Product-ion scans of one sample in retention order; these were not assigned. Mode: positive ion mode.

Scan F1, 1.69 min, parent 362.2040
105.033[40], 106.035[11], 107.036[6], 115.094[6], 137.030[9], 152.064[7], 163.041[7], 163.076[100], 164.079[17], 173.111[6],
199.059[6], 203.056[6], 203.102[7], 204.086[6], 212.138[6], 227.168[7], 231.097[12], 245.136[8], 250.122[7], 256.253[6],
319.060[7], 341.240[7]

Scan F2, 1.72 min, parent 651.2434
105.034[5], 153.078[5], 211.027[5], 211.970[5], 267.043[5], 281.071[5], 303.192[5], 336.391[5], 337.103[100], 338.108[11],
365.128[10], 366.149[6], 453.011[5], 468.719[6], 494.214[5], 499.546[5], 512.476[6], 524.674[5], 559.229[5], 567.015[5],
591.825[6], 634.201[5]

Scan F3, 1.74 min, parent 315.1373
105.032[29], 106.037[12], 116.070[4], 127.085[5], 149.060[100], 150.064[11], 151.040[6], 157.102[6], 197.128[7], 210.115[5],
214.953[5], 215.137[9], 219.129[5], 270.110[6], 276.093[5], 277.196[3], 293.183[5], 295.229[5], 299.250[6], 308.149[5],
313.156[5], 313.217[5]

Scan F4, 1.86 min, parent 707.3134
110.067[8], 153.100[9], 170.059[8], 211.036[8], 217.081[9], 256.030[8], 337.176[10], 361.242[8], 365.136[100], 366.138[25],
367.137[9], 415.099[8], 478.559[9], 515.573[9], 518.245[8], 620.793[9], 621.502[8], 622.528[9], 626.135[9], 662.312[11],
691.848[8], 705.645[8]

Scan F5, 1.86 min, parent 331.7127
90.059[7], 105.035[38], 110.073[7], 124.088[6], 130.086[6], 135.114[6], 136.067[6], 149.060[100], 150.062[9], 212.115[6],
217.139[6], 219.110[7], 224.181[6], 228.110[6], 229.158[10], 241.011[6], 261.079[6], 261.140[6], 277.204[6], 312.172[6],
315.139[7], 323.201[6]

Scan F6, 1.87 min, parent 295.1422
103.054[9], 120.080[44], 121.082[6], 122.090[5], 130.051[11], 136.076[24], 137.080[6], 161.135[4], 163.039[4], 166.086[100],
167.090[7], 178.097[5], 182.083[5], 186.090[10], 232.097[15], 240.126[4], 254.141[4], 255.207[4], 257.254[4], 276.834[4],
278.102[24], 279.106[9]

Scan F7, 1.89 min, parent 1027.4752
110.070[100], 111.077[30], 155.095[34], 170.043[31], 212.120[35], 239.113[75], 248.110[30], 267.107[45], 282.109[35], 298.154[39],
363.093[33], 363.164[35], 436.918[30], 455.195[30], 490.243[43], 506.686[31], 508.244[76], 536.249[46], 588.367[31], 665.289[41],
724.221[39], 816.635[29]

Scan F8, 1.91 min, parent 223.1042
101.028[93], 116.071[82], 117.002[79], 128.051[96], 131.971[68], 157.030[93], 158.989[75], 160.971[68], 160.988[100], 177.111[93],
180.119[71], 182.988[89], 193.134[71], 205.073[68], 205.093[68], 207.028[79], 207.140[68], 208.085[68], 211.160[71], 215.020[71],
221.074[50]

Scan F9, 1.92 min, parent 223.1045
95.084[48], 105.034[59], 113.962[91], 115.071[48], 116.062[52], 121.068[70], 125.102[50], 138.063[43], 139.086[50], 141.933[43],
141.962[63], 149.092[43], 151.072[50], 156.987[46], 164.079[54], 177.095[50], 184.136[50], 203.054[46], 205.080[100], 207.104[61],
208.022[48], 210.055[61]

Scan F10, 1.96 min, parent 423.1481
93.048[6], 110.074[5], 119.048[7], 123.043[41], 137.090[5], 139.040[42], 140.042[5], 147.046[5], 161.058[6], 187.046[5],
207.067[7], 223.094[38], 224.097[9], 225.111[13], 261.143[5], 262.053[5], 273.078[10], 291.085[100], 292.090[19], 293.096[6],
325.113[5], 354.187[5]

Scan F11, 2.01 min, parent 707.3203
105.070[5], 136.068[6], 140.077[5], 151.041[5], 161.004[6], 169.057[6], 198.008[7], 201.053[5], 210.061[5], 331.077[6],
365.134[100], 366.136[23], 367.145[9], 456.165[7], 476.191[6], 552.656[6], 560.810[6], 561.244[6], 602.617[7], 632.885[8],
648.482[6], 705.314[12]

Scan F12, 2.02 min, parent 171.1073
93.034[11], 98.954[14], 109.030[13], 110.026[11], 110.096[11], 111.040[13], 115.077[11], 123.081[19], 125.062[15], 126.033[18],
127.043[12], 129.040[11], 130.008[20], 132.000[11], 133.003[12], 138.063[13], 141.054[100], 151.042[30], 153.085[14], 156.995[12],
168.076[11], 169.049[87]

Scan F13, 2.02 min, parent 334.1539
103.054[7], 105.035[34], 130.066[14], 146.058[8], 149.059[100], 151.097[13], 153.083[7], 153.105[8], 158.115[8], 165.004[8],
187.139[9], 190.092[10], 223.089[19], 243.149[8], 255.137[8], 262.156[8], 270.129[8], 288.132[10], 290.185[10], 292.159[8],
316.131[11], 332.210[8]

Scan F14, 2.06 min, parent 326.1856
105.070[15], 106.039[14], 109.064[17], 110.070[24], 117.091[16], 120.087[15], 122.070[14], 129.103[19], 130.086[13], 171.096[14],
187.113[18], 218.072[18], 224.118[14], 249.104[14], 265.156[21], 270.136[15], 279.141[14], 280.168[100], 281.173[24], 282.185[14],
285.276[25], 290.158[14]

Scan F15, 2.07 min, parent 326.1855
96.994[9], 120.081[8], 130.070[8], 153.053[9], 168.098[9], 193.045[8], 202.128[9], 224.175[8], 247.250[9], 251.092[8],
253.157[9], 279.796[9], 280.164[100], 281.169[37], 282.183[9], 284.143[8], 285.140[8], 285.275[27], 300.149[8], 306.149[8],
317.702[12], 322.729[8]

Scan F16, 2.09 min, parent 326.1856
110.070[14], 120.080[16], 136.079[11], 160.084[6], 168.093[18], 171.099[9], 182.080[9], 185.165[10], 211.114[7], 230.078[7],
237.135[7], 251.088[11], 261.182[7], 265.152[13], 268.156[7], 276.126[7], 280.166[100], 280.209[7], 281.163[16], 282.181[8],
285.277[8], 300.173[9]

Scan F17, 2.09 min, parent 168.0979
109.028[8], 109.065[8], 112.046[12], 112.083[6], 115.011[6], 117.090[22], 118.096[11], 124.055[5], 126.953[6], 129.023[9],
131.107[25], 132.062[6], 141.054[8], 141.093[6], 141.888[6], 141.987[6], 148.072[5], 149.118[100], 149.966[7], 150.119[25],
156.059[6], 162.083[5]

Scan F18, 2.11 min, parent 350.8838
129.098[32], 132.103[35], 151.097[33], 182.081[55], 182.110[30], 205.073[30], 221.047[39], 238.831[29], 240.132[37], 251.190[100],
255.099[38], 258.173[33], 272.130[46], 275.139[34], 302.821[30], 308.687[30], 320.165[31], 326.653[31], 332.899[31], 333.151[38],
340.723[31], 346.702[30]

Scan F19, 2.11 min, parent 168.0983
91.064[5], 99.043[6], 103.038[6], 106.037[6], 112.050[6], 112.954[5], 117.091[11], 123.045[7], 127.040[5], 130.027[7],
131.106[21], 133.823[6], 139.978[7], 146.966[7], 147.036[6], 147.064[6], 149.068[7], 149.117[100], 150.070[6], 150.124[11],
152.849[5], 159.052[6]

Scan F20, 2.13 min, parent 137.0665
94.040[39], 95.088[22], 112.045[68], 114.872[22], 121.049[55], 121.081[26], 122.038[100], 135.114[24]

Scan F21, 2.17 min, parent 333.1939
103.038[8], 105.034[21], 130.104[12], 146.059[12], 149.060[100], 150.061[11], 166.086[16], 171.101[10], 173.129[15], 174.049[8],
188.068[13], 201.126[22], 205.096[19], 211.085[8], 225.103[10], 250.154[8], 254.211[8], 310.089[9], 314.178[11], 315.126[17],
316.084[9], 316.218[8]

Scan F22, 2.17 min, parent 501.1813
110.070[66], 130.061[97], 130.088[66], 137.062[68], 139.083[74], 150.982[63], 151.023[66], 175.087[63], 185.078[100], 186.127[68],
242.143[87], 245.190[66], 246.116[66], 259.110[66], 273.203[76], 274.081[82], 293.135[63], 326.142[76], 337.115[71], 342.660[63],
396.907[68], 495.275[74]

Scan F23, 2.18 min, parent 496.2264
110.040[18], 110.063[8], 125.059[19], 127.036[14], 127.051[8], 139.040[13], 153.053[26], 154.062[33], 170.055[14], 185.080[100],
186.086[18], 249.132[12], 263.094[9], 281.102[19], 299.109[21], 317.116[14], 341.101[8], 347.135[36], 364.146[14], 456.263[9],
484.996[9], 494.417[10]

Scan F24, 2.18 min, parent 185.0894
97.968[6], 110.037[7], 111.043[5], 111.079[5], 123.080[5], 125.015[4], 125.059[30], 126.060[5], 127.042[6], 127.086[5],
139.038[7], 141.087[7], 141.957[3], 151.077[6], 153.055[100], 154.062[41], 155.035[4], 155.067[8], 163.941[5], 167.069[4],
170.058[6], 171.061[4]

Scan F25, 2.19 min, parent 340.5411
105.033[60], 120.082[25], 129.102[15], 130.086[8], 163.020[8], 163.075[100], 164.079[9], 166.088[10], 171.101[16], 190.133[11],
197.016[8], 226.174[9], 239.158[16], 243.155[9], 313.839[8], 319.842[8], 320.177[11], 323.839[9], 325.192[9], 328.841[8],
338.108[57], 338.206[20]

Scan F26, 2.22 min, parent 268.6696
103.052[22], 104.055[15], 120.082[100], 121.086[34], 129.103[31], 132.101[17], 134.101[11], 157.087[13], 189.112[11], 195.109[16],
196.155[15], 209.088[10], 231.154[13], 232.143[10], 236.119[10], 240.134[15], 243.136[32], 246.156[33], 249.076[13], 266.164[10],
267.120[29], 267.157[22]

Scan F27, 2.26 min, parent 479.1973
115.038[32], 145.051[17], 151.042[12], 169.052[13], 178.061[21], 184.073[11], 185.080[45], 186.079[17], 194.058[29], 197.080[20],
205.046[11], 209.080[100], 227.092[79], 240.137[14], 251.094[16], 263.092[20], 281.102[72], 282.106[25], 299.113[41], 311.116[12],
317.121[15], 360.079[11]

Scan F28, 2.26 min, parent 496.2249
110.067[9], 115.038[13], 125.059[12], 126.063[9], 133.048[9], 153.053[18], 170.058[8], 185.079[100], 186.085[7], 194.057[8],
195.068[9], 209.079[22], 227.092[17], 228.101[8], 251.090[9], 263.097[7], 281.103[14], 281.138[9], 293.096[9], 317.128[15],
337.098[8], 347.135[8]

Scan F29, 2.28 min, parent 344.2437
105.034[29], 105.056[7], 106.039[7], 127.081[7], 133.086[26], 134.085[7], 155.080[6], 163.076[66], 164.077[20], 177.116[30],
185.081[8], 187.108[9], 195.121[9], 201.125[8], 215.101[16], 221.141[12], 239.149[9], 247.131[11], 251.105[7], 292.159[7],
327.202[100], 328.204[17]

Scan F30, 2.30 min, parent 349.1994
95.010[47], 96.081[49], 132.102[49], 170.025[51], 183.115[53], 183.147[49], 185.086[85], 186.084[100], 187.147[75], 204.121[51],
207.117[49], 209.065[51], 211.053[49], 213.045[51], 228.083[47], 287.087[53], 287.778[60], 305.092[53], 311.176[51], 315.099[51],
327.156[64], 347.225[83]

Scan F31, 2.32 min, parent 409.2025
110.071[81], 148.067[77], 166.094[84], 167.082[84], 184.069[74], 185.133[81], 209.079[81], 233.174[94], 256.085[74], 261.161[100],
281.055[74], 282.150[84], 295.978[81], 322.704[74], 326.157[100], 337.205[74], 346.680[90], 351.722[94], 354.667[97], 389.188[74],
390.830[74], 392.884[84]

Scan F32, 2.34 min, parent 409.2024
81.939[29], 120.080[69], 127.092[29], 130.050[29], 137.055[29], 181.043[31], 191.138[31], 199.118[36], 233.163[48], 248.107[31],
261.159[100], 266.189[29], 284.086[29], 319.196[30], 349.975[30], 351.953[35], 389.187[30], 393.862[33], 400.914[30], 401.244[30],
404.225[30], 407.184[35]

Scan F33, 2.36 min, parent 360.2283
89.889[6], 105.032[35], 120.083[6], 130.061[9], 151.040[6], 155.082[15], 157.087[7], 163.076[100], 164.078[8], 171.112[6],
173.095[9], 199.095[6], 201.122[11], 204.086[7], 213.170[6], 226.105[6], 229.118[16], 243.132[10], 245.124[8], 245.178[6],
302.150[10], 307.186[6]

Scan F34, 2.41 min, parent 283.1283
101.062[10], 106.037[11], 120.081[11], 121.061[11], 137.102[12], 151.037[18], 154.061[14], 157.077[11], 161.097[11], 163.150[12],
181.116[12], 208.068[13], 225.104[13], 232.785[12], 234.164[12], 241.019[13], 250.150[13], 255.143[11], 259.024[24], 265.138[32],
267.165[18], 281.135[100]

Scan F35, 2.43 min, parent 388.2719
120.086[5], 133.086[31], 134.087[4], 149.025[4], 161.090[3], 166.088[4], 177.113[34], 191.135[4], 195.117[4], 207.137[7],
209.153[4], 221.136[17], 239.144[4], 265.168[4], 273.105[3], 283.173[4], 284.180[4], 327.199[14], 371.226[100], 372.230[24],
373.233[9], 386.177[4]

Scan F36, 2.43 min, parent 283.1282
97.101[27], 105.033[26], 107.090[23], 109.068[26], 151.085[26], 155.060[24], 161.099[31], 165.091[30], 170.056[28], 181.153[32],
187.167[27], 209.120[44], 224.094[26], 243.231[24], 251.097[30], 253.045[24], 255.137[26], 256.043[24], 265.141[82], 268.084[30],
271.186[26], 281.136[100]

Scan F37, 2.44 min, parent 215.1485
97.068[22], 97.991[21], 99.076[21], 108.059[21], 109.066[23], 110.067[18], 113.064[25], 121.000[18], 135.081[24], 138.816[22],
139.074[22], 153.088[18], 154.124[32], 155.105[100], 155.131[40], 156.101[18], 173.077[20], 179.106[18], 183.099[20], 193.059[23],
197.019[18], 213.074[20]

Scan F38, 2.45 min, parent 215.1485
95.045[23], 109.064[31], 109.103[22], 123.084[22], 127.107[32], 129.054[25], 130.070[25], 131.083[30], 151.111[25], 153.098[23],
154.123[43], 155.062[23], 155.106[100], 159.122[34], 163.032[23], 171.098[23], 174.144[24], 181.793[25], 193.950[23], 195.094[25],
197.024[26], 206.088[26]

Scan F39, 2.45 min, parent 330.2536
105.034[11], 110.075[7], 132.085[6], 145.062[8], 149.060[87], 154.125[6], 165.055[6], 167.077[6], 171.149[100], 172.151[9],
173.129[15], 185.161[13], 190.076[7], 197.058[6], 199.144[96], 200.149[31], 214.164[9], 223.095[6], 231.171[20], 263.132[6],
293.200[7], 307.064[7]

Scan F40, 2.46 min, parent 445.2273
105.071[2], 131.086[3], 159.082[2], 193.087[4], 201.126[2], 217.123[3], 229.120[2], 235.134[3], 247.133[16], 248.135[3],
265.144[100], 266.146[15]

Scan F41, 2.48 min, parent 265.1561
105.069[56], 111.043[100], 115.053[48], 116.063[54], 123.081[30], 123.118[30], 156.092[31], 175.074[44], 183.115[43], 185.052[34],
187.111[57], 189.094[69], 191.072[30], 192.071[36], 193.082[68], 207.110[39], 212.115[42], 213.114[46], 229.123[59], 236.087[33],
247.137[38], 249.113[71]

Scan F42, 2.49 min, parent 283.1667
109.064[24], 123.076[22], 135.125[21], 147.122[19], 153.045[20], 183.099[24], 196.060[19], 207.109[24], 212.048[27], 227.057[19],
228.080[18], 231.144[19], 243.234[48], 247.140[19], 251.087[45], 260.209[19], 261.241[19], 265.143[45], 266.137[25], 267.123[19],
268.077[23], 281.136[100]

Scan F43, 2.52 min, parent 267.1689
99.045[40], 109.064[35], 129.104[40], 130.047[37], 130.072[38], 145.046[51], 152.152[35], 153.058[46], 175.111[57], 177.120[40],
205.036[40], 209.050[40], 209.115[57], 219.098[37], 231.139[60], 231.815[37], 234.898[40], 242.080[37], 243.096[37], 259.154[40],
265.106[65], 265.140[100]

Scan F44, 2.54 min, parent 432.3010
110.072[6], 133.086[31], 159.079[5], 177.112[32], 178.111[9], 187.074[4], 195.123[5], 201.119[3], 221.137[23], 266.176[3],
272.121[6], 283.168[4], 300.121[4], 303.083[7], 309.191[5], 327.204[13], 371.226[6], 371.233[9], 397.238[3], 415.252[100],
416.257[23], 417.259[5]

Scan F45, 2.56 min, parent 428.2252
98.986[63], 120.080[100], 125.001[40], 128.062[35], 129.104[28], 141.098[28], 184.074[68], 195.112[48], 200.131[36], 219.146[33],
226.105[77], 228.113[35], 247.142[62], 248.143[30], 249.153[36], 281.148[33], 296.192[44], 313.107[29], 316.699[31], 387.212[33],
393.219[32], 410.240[29]

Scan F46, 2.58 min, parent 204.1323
109.066[5], 111.077[5], 118.065[5], 126.045[6], 128.918[5], 132.104[11], 135.114[5], 143.105[22], 151.109[5], 157.813[7],
158.117[100], 159.122[15], 162.057[5], 163.074[5], 165.094[6], 169.119[5], 186.089[5], 186.108[5], 202.049[5], 202.179[4]

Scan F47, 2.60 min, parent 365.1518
91.056[21], 122.035[17], 139.006[17], 148.045[17], 150.065[27], 151.045[28], 157.037[19], 166.084[17], 190.054[18], 203.079[17],
209.093[19], 209.116[19], 210.003[18], 215.035[17], 219.104[19], 231.124[20], 234.121[58], 243.100[25], 321.994[19], 327.100[17],
349.182[17], 363.196[100]

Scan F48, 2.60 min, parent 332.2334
105.033[34], 106.037[6], 119.081[6], 132.094[6], 132.110[6], 133.104[6], 137.061[12], 148.021[7], 149.060[100], 150.063[11],
160.994[6], 173.130[41], 201.121[22], 213.039[7], 219.172[6], 220.135[6], 243.095[6], 245.181[7], 263.168[6], 279.178[6],
302.174[6], 314.203[6]

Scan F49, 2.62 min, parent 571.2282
121.030[8], 140.046[11], 153.055[12], 181.049[100], 182.053[13], 199.061[11], 223.095[8], 229.109[10], 239.091[10], 241.071[8],
253.108[9], 254.112[10], 291.174[7], 295.119[12], 319.115[8], 325.090[8], 337.111[13], 343.104[24], 365.134[17], 516.291[8],
569.199[12], 569.291[8]

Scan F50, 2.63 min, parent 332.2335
105.034[8], 132.102[15], 149.060[95], 150.063[11], 155.117[5], 166.068[6], 167.068[5], 173.127[41], 201.123[61], 202.126[10],
204.078[6], 219.134[100], 220.139[21], 221.126[4], 229.114[6], 277.119[12], 278.122[5], 295.130[5], 296.132[5], 310.674[5],
313.147[7], 314.204[12]

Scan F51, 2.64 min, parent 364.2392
105.036[28], 111.100[20], 132.102[18], 135.084[18], 162.052[20], 164.077[29], 166.083[43], 171.149[91], 185.054[18], 199.141[60],
199.190[19], 203.121[100], 204.122[60], 206.119[19], 211.080[19], 229.180[20], 231.116[99], 231.174[43], 232.119[34], 236.984[18],
252.078[22], 347.065[18]

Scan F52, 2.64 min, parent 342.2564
105.034[59], 106.032[7], 128.833[6], 163.075[100], 164.076[13], 173.084[9], 183.146[11], 185.164[60], 186.169[8], 213.160[45],
214.178[8], 217.109[14], 218.103[9], 223.814[6], 227.176[6], 229.155[56], 230.154[13], 245.182[17], 254.125[6], 288.260[6],
324.217[8], 340.184[9]

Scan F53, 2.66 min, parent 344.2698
105.033[34], 142.117[7], 152.110[7], 163.075[100], 164.079[16], 181.047[13], 183.100[9], 185.166[24], 187.142[18], 199.109[8],
199.180[9], 211.073[7], 213.149[8], 215.140[31], 225.093[7], 229.154[22], 233.149[11], 245.184[17], 253.086[6], 282.055[6],
309.110[7], 328.224[8]

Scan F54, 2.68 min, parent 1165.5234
116.056[3], 137.058[3], 173.098[3], 219.098[5], 221.114[3], 233.122[5], 237.112[3], 249.111[100], 250.117[17], 251.125[5],
267.123[51], 268.125[17], 269.128[3], 421.184[10], 452.156[3], 583.183[4], 626.344[3], 651.330[3], 651.812[3], 667.367[4],
819.221[4], 1006.419[3]

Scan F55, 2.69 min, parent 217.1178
101.060[5], 111.044[30], 112.047[4], 127.074[2], 128.063[3], 129.055[4], 131.087[2], 155.071[63], 156.074[7], 173.081[100],
174.085[10], 189.091[7], 199.097[17], 201.095[3]

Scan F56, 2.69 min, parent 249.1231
115.054[67], 117.067[37], 128.063[59], 137.055[24], 144.058[24], 145.064[41], 159.081[49], 161.091[58], 171.042[25], 173.058[31],
173.090[30], 173.132[23], 183.128[26], 185.138[23], 187.075[100], 204.078[38], 205.008[27], 205.087[23], 206.087[24], 216.078[45],
219.101[38], 231.104[44]

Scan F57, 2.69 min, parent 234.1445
99.043[3], 111.044[8], 112.047[2], 129.054[2], 155.070[10], 156.071[2], 173.081[36], 174.084[4], 199.095[8], 214.066[4],
217.107[100], 218.112[12]

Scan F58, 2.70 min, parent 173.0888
101.060[24], 111.044[86], 112.046[19], 113.059[36], 120.033[19], 127.075[15], 128.986[15], 129.055[24], 130.002[13], 132.003[15],
132.939[14], 133.039[12], 133.104[15], 136.038[15], 137.060[12], 141.032[14], 142.080[12], 148.018[15], 151.031[14], 153.092[14],
155.071[100], 156.072[18]

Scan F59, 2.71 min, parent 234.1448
99.047[2], 111.043[7], 115.056[2], 120.993[2], 129.054[3], 151.038[2], 151.109[2], 155.072[13], 166.078[2], 167.062[2],
173.080[42], 174.083[5], 192.063[2], 199.097[13], 200.099[4], 211.093[2], 214.071[2], 217.106[100], 218.109[14], 219.106[3],
229.076[2]

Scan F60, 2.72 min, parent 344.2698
105.033[59], 106.037[7], 132.101[11], 163.076[100], 164.078[18], 181.049[14], 183.147[11], 185.164[48], 186.166[8], 211.142[12],
213.160[40], 214.163[13], 227.171[7], 230.057[7], 231.168[8], 236.076[7], 245.183[14], 269.270[7], 293.176[9], 315.081[7],
325.090[7], 342.238[14]

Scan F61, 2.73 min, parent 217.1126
101.060[6], 105.036[11], 111.044[24], 129.058[6], 131.049[10], 134.032[7], 134.947[6], 139.111[8], 145.065[6], 151.033[7],
155.070[66], 156.069[13], 163.115[8], 166.081[7], 167.044[7], 173.080[100], 174.971[7], 175.090[7], 179.002[7], 179.066[7],
189.087[13], 215.058[6]

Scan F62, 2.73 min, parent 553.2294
120.079[7], 123.047[9], 129.104[7], 160.109[7], 170.095[7], 219.066[7], 227.183[7], 252.085[8], 255.092[12], 268.082[8],
297.091[7], 306.215[7], 314.167[9], 335.123[7], 337.105[100], 338.116[14], 409.169[9], 502.416[8], 515.257[7], 537.177[12],
550.312[7], 551.212[9]

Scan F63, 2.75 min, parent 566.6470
129.102[81], 219.102[100], 235.109[50], 237.105[54], 265.105[59], 267.155[41], 270.145[51], 276.169[40], 307.147[47], 308.167[71],
311.173[54], 314.143[38], 322.135[47], 323.146[50], 325.126[40], 325.200[49], 337.111[51], 357.172[40], 429.152[38], 522.931[41],
561.283[68], 564.279[65]

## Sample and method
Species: Homo sapiens
MS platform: maXis
Material: skin swab
Title: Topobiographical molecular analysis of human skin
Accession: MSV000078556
